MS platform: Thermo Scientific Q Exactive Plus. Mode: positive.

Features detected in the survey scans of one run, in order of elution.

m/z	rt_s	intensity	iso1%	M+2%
149.5972	39	4.8e5	-	-
97.9911	39	4.7e5	-	-
190.9790	40	3.9e6	5	54
84.0807	40	3.7e6	-	-
153.9483	40	3.3e6	-	-
98.0134	40	3.0e6	-	-
94.5452	40	2.0e6	-	-
167.9632	40	1.7e6	-	-
105.9628	40	1.6e6	-	-
194.9747	40	1.5e6	-	-
169.9600	40	1.1e6	-	-
140.9614	40	1.1e6	-	-
83.0604	40	9.0e5	-	-
200.1026	40	9.0e5	21	-
107.9596	40	8.9e5	-	-
81.5206	40	7.3e5	-	-
171.9588	40	7.0e5	-	-
181.9879	40	5.2e5	-	-
234.1446	41	2.5e6	-	-
261.1555	41	2.2e6	-	-
102.5706	41	1.9e6	-	-
117.5758	41	1.6e6	-	-
109.5784	41	9.5e5	-	-
204.5848	41	8.8e5	24	-
138.0660	41	8.7e5	-	-
99.5120	41	6.6e5	-	-
221.1081	41	6.6e5	-	-
124.5837	41	6.0e5	-	-
230.1133	41	5.8e5	-	-
161.0920	41	5.3e5	-	-
275.1710	41	5.2e5	-	-
258.1445	41	5.1e5	-	-
174.5973	41	4.7e5	-	-
129.1020	42	4.0e6	-	-
309.1651	42	3.9e6	-	-
138.5811	42	3.4e6	-	-
175.0895	42	2.9e6	-	-
243.1086	42	2.9e6	-	-
232.1402	42	2.6e6	-	-
167.0920	42	2.2e6	-	-
